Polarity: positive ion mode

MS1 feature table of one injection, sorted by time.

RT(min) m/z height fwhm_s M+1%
14.09 440.414 5.9e1 5 -
14.09 335.274 4.1e1 11 -
14.10 482.400 9.5e1 7 -
14.10 422.366 6.0e1 8 -
14.10 498.389 6.0e1 21 -
14.10 436.386 5.9e1 11 -
14.10 556.432 5.4e1 11 -
14.10 453.410 5.3e1 4 -
14.10 703.518 4.6e1 5 -
14.10 149.953 4.3e1 17 -
14.10 439.396 4.3e1 7 -
14.10 451.397 3.8e1 5 -
14.10 371.102 6.8e1 7 -
14.10 542.426 4.9e1 12 -
14.10 834.598 4.0e1 5 -
14.10 747.550 3.9e1 7 -
14.10 443.329 3.9e1 15 -
14.11 484.378 8.5e1 44 -
14.11 466.421 6.0e1 16 -
14.11 462.399 5.0e1 20 -
14.11 149.029 4.6e1 5 -
14.11 566.555 3.7e1 6 -
14.11 379.299 3.6e1 9 -
14.11 460.383 3.5e1 7 -
14.12 466.430 5.9e1 5 -
14.12 498.400 4.9e1 5 -
14.12 703.524 4.7e1 9 -
14.12 510.484 3.7e1 7 -
14.13 614.472 1.4e2 41 -
14.13 484.385 7.0e1 6 -
14.13 487.366 5.1e1 5 -
14.13 659.501 5.0e1 5 -
14.13 534.486 4.1e1 6 -
14.13 536.497 3.7e1 8 -
14.13 592.554 3.3e1 9 -
14.14 408.358 7.7e1 20 -
14.14 790.573 6.2e1 9 -
14.14 421.345 3.8e1 4 -
14.14 500.406 3.7e1 5 -
14.14 335.277 3.5e1 6 -
14.14 379.305 3.3e1 17 -
14.15 141.988 6.4e1 8 -
14.15 396.339 5.2e1 14 -
14.15 377.320 3.9e1 15 -
14.15 154.976 3.6e1 4 -
14.15 409.353 3.4e1 11 -
14.16 450.397 6.6e1 3 -
14.16 662.211 4.7e1 4 -
14.16 149.957 4.1e1 9 -
14.16 562.524 3.8e1 7 -
14.16 550.514 3.5e1 4 -
14.16 571.455 6.3e1 26 -
14.16 394.342 5.3e1 20 -
14.16 527.425 4.6e1 10 -
14.16 425.378 3.8e1 4 -
14.17 616.476 4.2e1 4 -
14.17 467.417 3.5e1 4 -
14.18 492.440 4.5e1 3 -
14.19 465.395 5.5e1 4 -
14.19 540.439 4.6e1 3 -
14.19 439.389 4.5e1 3 -
14.19 678.236 4.4e1 13 -
14.19 556.437 4.1e1 3 -
14.19 158.968 3.7e1 10 -
14.20 421.340 3.8e1 6 -
14.20 144.986 3.3e1 4 -
14.21 661.214 1.2e2 10 41
14.21 243.884 5.0e1 19 -
14.21 483.398 4.0e1 4 -
14.21 572.441 6.1e1 8 -
14.21 747.543 3.3e1 12 -
14.22 564.532 4.2e1 24 -
14.22 552.534 3.7e1 5 -
14.23 615.475 6.0e1 24 -
14.23 584.465 4.9e1 8 -
14.23 542.421 4.1e1 4 -
14.23 510.496 3.9e1 10 -
14.24 526.424 1.4e2 40 -
14.24 421.349 5.1e1 6 -
14.24 356.383 4.9e1 11 -
14.24 578.543 4.5e1 2 59
14.24 494.459 3.9e1 3 -
14.25 451.406 4.1e1 12 -
14.25 562.514 3.9e1 4 -
14.25 509.393 3.5e1 3 -
14.26 490.426 5.8e1 6 -
14.26 534.489 4.9e1 7 -
14.26 524.510 4.1e1 7 -
14.26 149.953 4.1e1 6 -
14.26 442.431 3.4e1 8 -
14.27 440.407 7.5e1 3 -
14.27 448.386 6.1e1 11 -
14.27 488.405 5.4e1 4 -
14.27 396.340 4.9e1 7 -
14.27 504.446 4.4e1 9 -
14.27 443.330 3.3e1 7 -
14.28 466.430 6.9e1 4 -
14.28 527.432 4.2e1 4 -
14.28 529.417 3.6e1 3 -
14.28 604.561 3.5e1 13 -
14.28 590.543 3.5e1 4 -
14.28 500.417 3.5e1 4 -
14.29 570.446 1.5e2 25 -
14.29 480.439 5.4e1 11 -
14.29 564.525 5.0e1 9 -
14.29 566.551 3.7e1 9 -
14.29 606.577 3.4e1 8 -
14.30 659.504 3.8e1 2 -
14.31 439.398 5.9e1 9 -
14.31 564.537 4.5e1 5 -
14.31 149.955 4.2e1 11 -
14.31 790.561 4.1e1 4 -
14.31 443.323 3.8e1 9 -
14.32 436.381 6.4e1 3 -
14.32 421.346 4.4e1 3 -
14.32 460.388 3.9e1 13 -
14.33 424.375 9.2e1 34 -
14.33 538.523 4.2e1 10 -
14.33 560.496 3.9e1 7 -
14.33 144.985 3.6e1 9 -
14.34 186.982 7.6e1 5 -
14.34 536.496 4.6e1 3 -
14.34 409.357 3.4e1 10 -
14.35 450.401 9.2e1 13 -
14.35 703.517 3.5e1 5 -
14.36 454.424 8.9e1 3 -
14.36 477.414 4.3e1 7 -
14.36 546.490 3.9e1 8 -
14.36 566.561 3.8e1 5 -
14.37 408.361 6.5e1 7 -
14.38 578.557 5.2e1 11 -
14.38 540.429 4.6e1 14 -
14.38 532.477 4.5e1 2 -
14.38 142.990 3.9e1 5 -
14.38 452.406 1.5e2 25 -
14.38 548.507 4.7e1 10 -
14.38 578.547 3.9e1 6 -
14.39 143.960 7.3e1 4 -
14.39 439.392 5.4e1 6 -
14.39 504.439 5.0e1 7 -
14.39 562.526 4.8e1 11 -
14.39 790.575 3.7e1 5 -
14.39 149.026 3.4e1 15 -
14.40 482.408 1.3e2 8 -
14.40 466.426 1.2e2 9 -
14.40 464.414 1.0e2 20 -
14.40 702.511 7.5e1 3 -
14.40 243.888 5.9e1 3 -
14.40 527.427 5.0e1 14 -
14.40 100.013 3.6e1 8 -
14.40 356.387 3.4e1 4 -
14.40 313.905 3.3e1 11 -
14.41 494.454 5.0e1 5 -
14.41 529.416 4.5e1 6 -
14.42 528.411 7.6e1 19 -
14.42 410.357 7.5e1 9 -
14.42 436.388 7.3e1 8 -
14.42 422.365 5.8e1 17 -
14.42 534.488 5.4e1 7 -
14.42 540.540 3.7e1 5 -
14.42 618.574 3.6e1 8 -
14.42 144.982 3.5e1 4 -
14.42 455.437 3.4e1 10 -
14.43 438.390 1.4e2 22 -
14.43 467.430 5.6e1 4 -
14.43 445.322 3.9e1 3 -
14.43 790.561 3.7e1 4 -
14.43 566.540 4.9e1 9 -
14.43 532.470 4.4e1 3 -
14.43 411.364 4.3e1 11 -
14.43 491.424 4.2e1 4 -
14.44 550.520 5.8e1 7 -
14.44 380.321 3.8e1 6 -
14.44 145.957 3.7e1 23 -
14.45 590.551 5.0e1 9 -
14.45 425.374 3.6e1 7 -
14.46 450.402 1.1e2 39 -
14.46 490.438 7.3e1 6 -
14.46 576.533 4.7e1 13 -
14.47 658.501 1.0e2 8 -
14.47 476.415 9.1e1 22 -
14.47 451.397 5.7e1 10 -
14.47 463.403 3.7e1 16 -
14.47 537.493 3.4e1 6 -
14.48 465.402 7.2e1 4 -
14.48 414.401 5.1e1 5 -
14.48 546.498 4.6e1 6 -
14.48 367.189 4.3e1 11 -
14.48 379.306 3.8e1 4 -
14.48 434.374 3.8e1 6 -
14.48 486.395 3.5e1 9 -
14.48 158.964 3.3e1 6 -
14.49 396.337 5.5e1 13 -
14.49 474.403 5.2e1 15 -
14.49 549.504 3.4e1 16 -
14.49 483.405 4.0e1 6 -
14.49 380.321 3.8e1 4 -
14.50 426.400 7.4e1 31 -
14.50 606.588 5.7e1 12 39
14.50 703.523 4.8e1 9 -
